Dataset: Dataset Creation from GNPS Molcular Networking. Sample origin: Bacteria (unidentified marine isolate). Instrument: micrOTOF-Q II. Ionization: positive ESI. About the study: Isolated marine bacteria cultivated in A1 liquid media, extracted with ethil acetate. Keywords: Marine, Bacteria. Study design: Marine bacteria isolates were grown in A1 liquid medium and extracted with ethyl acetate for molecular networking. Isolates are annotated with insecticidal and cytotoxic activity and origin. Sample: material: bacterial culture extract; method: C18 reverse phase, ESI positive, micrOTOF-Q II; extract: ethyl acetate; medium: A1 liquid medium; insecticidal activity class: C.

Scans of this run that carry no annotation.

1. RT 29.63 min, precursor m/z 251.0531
S >40%: 115.9015	130.0400	131.1102 | M 10-40%: 95.0493	113.9852	114.9593	117.0753	151.9313	153.1114	168.0464

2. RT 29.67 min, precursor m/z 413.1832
S >40%: 273.0243 | M 10-40%: 95.0447	120.1040	271.2184	274.0166	280.1990	294.2792	295.1795	302.1253	310.2900	314.0693	316.2642	356.2696	374.1218	379.2214	397.3391	411.3307 | W <10%: 101.0656	153.8667	275.2722	284.2932	287.1932	293.2754	309.2002	319.2409	353.3315	357.1417	357.2862	360.2046	366.2279	371.2656	377.3645	380.3718	393.4054	394.3528	402.1192

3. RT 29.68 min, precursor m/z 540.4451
S >40%: 538.5927 | M 10-40%: 292.0552	301.2698 | W <10%: 271.3136	327.2004	328.2037	357.1483	426.1093	510.1983	523.4282	537.5751	538.2520	540.4409

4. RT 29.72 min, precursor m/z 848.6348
S >40%: 848.6283 | M 10-40%: 103.0695	309.1982	398.2437	425.2820	831.6056	832.6008	833.5909 | W <10%: 107.0895	117.0944	133.0877	139.0093	265.1627	289.6973	302.1849	306.1603	329.3074	330.2965	348.8712	372.0227	373.3375	395.3638	396.7955	425.7776	481.2966	499.2422	529.3521	561.4101	604.1896	635.4000	706.3298	737.1764	737.4921	774.4142	787.6091	834.6466

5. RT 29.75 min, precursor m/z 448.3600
S >40%: 103.0321	105.9113	268.2549	270.2252	278.2234	289.2534	315.3922	319.2180	337.1844	348.2780	369.3049	375.2575	383.3331	389.0901	389.3096	395.3716	397.2622	398.2958	407.3783	411.4153	414.1658	414.2977	420.8951	422.2806	429.3704	430.3653	446.3260 | M 10-40%: 279.8517	288.3542	330.1333	362.1027	377.9073	398.7581	418.1042	445.6876	446.0140

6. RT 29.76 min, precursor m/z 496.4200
S >40%: 494.5601 | M 10-40%: 130.0401 | W <10%: 283.1754	291.2333	301.2713	479.3876

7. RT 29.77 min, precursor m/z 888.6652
S >40%: 97.0557	104.9565	133.0785	316.0496	345.3304	349.1117	383.2238	389.2700	423.7807	425.3930	480.3355	484.1138	488.3321	507.2996	580.4991	583.4411	661.5370	678.4597	726.2109	732.6111	780.4751	877.4171 | M 10-40%: 356.2124	425.2653	425.9465	426.2971	471.3515	479.2891	499.3878	501.3065	505.8359	638.1974	726.4695	748.6073	822.5096	875.5749

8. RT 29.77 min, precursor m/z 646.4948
S >40%: 130.0393	335.1645	646.4875 | M 10-40%: 269.1731	291.2260	311.1952	331.2528	336.1743	349.2814	355.2061	437.3210	459.2864	460.2903	495.3708	496.3623	553.4123	589.4355	629.4602	630.4564	644.4949 | W <10%: 121.0643	133.0753	261.2292	267.1683	293.1720	307.2584	312.1768	337.2029	345.2656	350.2681	353.1733	395.3812	435.3368	438.3130	455.3201	626.4443

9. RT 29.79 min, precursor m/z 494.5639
S >40%: 494.5634 | M 10-40%: 130.0387 | W <10%: 101.0681	102.1282	113.0103	270.3121	271.3131	283.1815	298.3430	299.3524	345.2849	357.1457	358.1485	479.3900	492.0005	492.5507

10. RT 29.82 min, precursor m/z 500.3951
S >40%: 291.2325 | M 10-40%: 292.2343	305.2481	349.2678	483.3598 | W <10%: 91.0518	97.0593	101.0617	107.0755	110.0560	119.0799	121.0628	135.0751	261.2123	281.1761	301.2449	357.2071	359.2044	484.3205

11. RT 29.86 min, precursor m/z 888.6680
S >40%: 95.0495	96.0845	119.0780	251.0873	270.0286	285.1048	288.1512	291.7245	297.2466	305.0173	308.2427	349.2701	357.1371	359.2500	427.3557	447.3215	499.3331	502.3459	503.3881	520.2401	525.3657	527.4560	542.1672	567.1360	576.4122	622.4748	648.3839	736.4905	788.3400	803.6748	809.5638	863.8237	872.6357	873.6557 | M 10-40%: 470.1970	547.5435

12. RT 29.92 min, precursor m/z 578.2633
S >40%: 578.2632 | M 10-40%: 478.1322 | W <10%: 104.9943	117.0870	291.2155	295.1032	296.1092	297.1162	311.1272	340.1723	345.2214	349.2560	357.1314	360.1364	376.1340	387.1426	388.1588	396.2281	403.1688	407.3013	414.1979	431.2072	432.1373	433.1435	464.1322	465.3451	479.1255	487.2682	488.2694	492.1678	531.3989	545.3502	547.2507	575.3570	576.3676	576.5647

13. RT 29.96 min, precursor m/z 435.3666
S >40%: 95.0443	267.1899	278.2198	297.2391	361.1909	419.3165	433.1892 | M 10-40%: 105.0727	107.0841	109.1238	115.0630	123.1062	141.1119	142.1237	259.1825	269.2600	296.2206	300.2401	302.1497	317.2534	319.1471	348.9157	349.2526	359.0082	365.1417	366.3057	374.2715	377.3490	379.1032	380.2800	381.4032	393.2921	394.0593	395.1611	418.3712	433.3950

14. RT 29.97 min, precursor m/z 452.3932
S >40%: 301.2743	413.1804 | M 10-40%: 97.1002	133.0911	359.3268	435.3684	450.3841 | W <10%: 101.0651	105.0685	107.0873	112.0225	117.1086	119.0779	124.1191	125.1386	198.1138	239.1478	254.0721	267.1950	273.0283	276.1714	281.1285	291.2004	302.2716	307.1418	354.2967	377.3361	400.3294	414.1837	416.3807	432.2334	433.3287	434.4189	436.3738	437.3826

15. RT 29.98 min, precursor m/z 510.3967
S >40%: 103.0387	493.3772 | M 10-40%: 105.0643	285.2817	297.1570	327.2300	329.3080	359.2967	373.1212	435.2209	491.2785	494.3681	508.5801 | W <10%: 92.0554	109.0940	121.1080	133.0843	147.0698	276.2464	279.1457	282.2626	286.2812	299.1526	309.2706	343.2761	350.6642	379.1605	379.4641	397.1398	414.3496	436.2158	436.3582	449.3857	475.3572	495.3750	508.3394

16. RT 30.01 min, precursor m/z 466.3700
S >40%: 103.0444 | M 10-40%: 119.0648	121.0827	285.2808	329.3057	357.1406	429.3701	449.3512	450.3363 | W <10%: 96.0379	104.0343	105.0438	117.0667	123.0867	129.0625	133.1008	149.0828	253.1227	270.0218	283.3020	292.0559	293.2297	299.2576	301.2142	330.2887	339.2592	372.1640	392.3568	393.2714	403.3421	404.1882	406.3022	413.3174	433.3253	451.3581	464.3340

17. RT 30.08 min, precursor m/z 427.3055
S >40%: 427.3024 | M 10-40%: 425.2769 | W <10%: 101.0763	112.0428	122.1225	238.0959	270.2469	275.2159	288.0910	288.8982	295.1067	300.2639	302.1703	307.2520	309.2791	314.0925	329.2590	331.2372	357.1845	363.3808	365.3426	367.4214	368.3313	369.2577	373.2271	375.3501	377.2801	391.2975	397.3443	408.2949	409.2924	409.3597	411.3511	424.3428	424.8549	424.9847

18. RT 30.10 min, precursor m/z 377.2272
S >40%: 156.1400	377.2325 | M 10-40%: 105.0595	110.1051	114.0927	121.1011	266.2668	269.2494	279.2423	299.2383	300.1696	317.2701	321.1887	331.2741	334.1957	340.2943	341.2835	343.2956	363.2989	374.4553	375.2962 | W <10%: 248.2381	262.0621	266.7812	284.1545	338.7747	342.2635	358.3294	361.0047	361.3423	373.6704

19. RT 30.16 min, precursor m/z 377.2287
S >40%: 156.1377	299.2183 | M 10-40%: 95.0800	99.0436	100.0715	107.0783	109.0949	119.0874	130.1600	131.0823	133.1018	266.2415	268.2532	321.1763	322.1862	335.1637	337.2590	340.3041	342.1654	343.0856	343.2820	359.2078	361.3295	375.2296 | W <10%: 256.2166	263.2336	264.1997	293.3468	319.2834	321.0112	332.2852	339.3231	343.1686	344.1173	348.2992	348.3791

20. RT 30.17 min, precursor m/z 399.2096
S >40%: 399.2115 | M 10-40%: 277.2149	295.2216	357.1503	358.1439	365.3039 | W <10%: 99.0776	101.0554	105.0626	108.0543	117.0712	119.0777	124.9970	130.0596	133.0822	136.0665	139.1004	141.1273	279.2144	282.2874	287.7185	296.2433	299.1543	300.1862	308.1189	314.2473	333.2990	336.2953	347.3242	362.3147	375.1430	379.3075	383.2999	396.4304	397.3202	397.4192

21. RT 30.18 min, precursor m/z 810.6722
S >40%: 716.5483 | M 10-40%: 289.2288	291.2248	717.5621 | W <10%: 145.1175	172.1368	221.1080	255.2219	273.1838	281.2088	309.7197	316.0958	321.2490	325.0739	349.2711	357.1499	357.2965	359.1896	361.2911	362.2880	387.2264	423.2917	432.7721	477.3414	511.3250	652.4476	677.4733	679.4749	692.9597	794.6396

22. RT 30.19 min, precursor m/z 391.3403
S >40%: 95.0431	105.0650	251.0486 | M 10-40%: 101.0541	110.0574	112.0463	121.0238	122.0990	131.1026	149.0250	152.0626	253.1456	257.1241	264.1659	265.1331	267.9611	269.2391	273.2051	277.2047	293.2177	299.2285	302.2674	311.2679	315.3730	322.2368	327.2316	329.2794	333.3112	334.2914	349.1935	354.2903	355.2949	357.2731	373.2957	374.2732	389.2671

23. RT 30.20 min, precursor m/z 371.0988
S >40%: 106.0856	311.2914	369.2829	369.4179 | M 10-40%: 88.0687	111.0433	266.9915	285.0056	324.3230	354.3173	355.0779	356.0996	368.4291 | W <10%: 95.0791	97.1056	119.1101	263.2285	268.0693	268.9785	283.0378	286.0108	287.0297	298.1703	299.1599	301.0573	310.3047	313.1922	317.2681	323.1903	327.3321	335.2924	337.2412	339.3237	341.0196	352.3671	357.0503

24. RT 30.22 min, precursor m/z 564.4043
S >40%: 283.2620 | M 10-40%: 284.2661	298.3479 | W <10%: 111.1005	127.0758	257.2353	270.0201	281.2296	285.2790	287.2173	296.3333	307.2791	312.3167	357.1377	395.2206	562.1357	562.4160

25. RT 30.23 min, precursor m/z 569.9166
S >40%: 371.2303	567.6209 | M 10-40%: 91.0420	95.0489	105.0709	117.0887	119.0866	121.0383	133.0869	283.2623	284.2574	291.2220	299.7336	309.2097	326.2653	355.3129	357.1377	360.2813	372.2280	424.3218	426.3658	427.3559	443.3235	450.2134	454.4133	514.3131	517.1369	535.4473	535.5627	551.2129	551.4301	553.4227	566.6194	567.4827	568.3609 | W <10%: 99.0415

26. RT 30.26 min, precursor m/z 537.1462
S >40%: 327.2017	355.0725	371.0983 | M 10-40%: 130.1603	281.0488	283.0245	285.0110	296.3262	298.3502	299.0642	356.0635	357.0677	373.0811	395.3229	518.3807	535.3412 | W <10%: 97.0616	99.0779	119.0485	169.0512	255.2252	265.0188	270.3233	270.9710	283.1852	284.3219	301.2852	306.0439	372.1211	383.3083	400.4657	425.3180	429.2876	437.3743	502.3693	521.2980

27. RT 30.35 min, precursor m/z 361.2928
S >40%: 97.0607	98.0905	107.0784	108.1278	116.0440	117.0724	118.0969	194.1973	259.1462	265.1479	277.1390	284.2891	285.2184	287.2093	296.2932	299.3202	305.0548	317.1105	344.1606	345.2994	349.6865	358.3228	359.1336	359.2222 | M 10-40%: 90.9997	105.0296	105.1350	148.9501	325.2986	343.2837

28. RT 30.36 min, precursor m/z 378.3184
S >40%: 87.0388	107.0708	319.2823	341.2697 | M 10-40%: 95.0810	105.0599	108.0622	119.0828	123.0598	133.0820	136.0765	190.0827	213.2119	250.0913	275.2650	275.7203	299.2062	301.2245	308.2116	320.2822	321.1536	323.2268	324.2702	335.1516	337.2136	342.2938	343.2864	345.2713	351.0607	359.3092	361.3486	376.3641 | W <10%: 119.1570	276.2498	340.9767	342.1409

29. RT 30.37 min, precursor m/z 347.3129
S >40%: 106.0738	120.0791	274.2249	331.2685 | M 10-40%: 90.0199	91.0470	117.1032	119.0947	121.0764	161.1113	172.1208	174.8042	247.7211	255.2389	273.2259	291.2656	303.2670	313.1693	313.2714	327.3348	328.2264	329.3111	333.1529	345.2502	345.8110 | W <10%: 132.9297	260.2176	268.0677	317.8536

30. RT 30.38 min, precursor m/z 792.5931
S >40%: 792.5837 | M 10-40%: 409.3262	483.3444	525.3734	583.4136	775.5624 | W <10%: 101.0499	117.0884	133.0926	262.2197	281.1907	288.2727	291.2246	293.2241	293.7321	299.1837	307.2684	313.1837	355.7914	361.3188	362.0567	375.2887	393.8102	400.2369	403.2463	478.2894	485.3398	526.3687	545.8697	556.4639	621.4234	738.4034	740.4952	757.5250	774.5574	776.5487
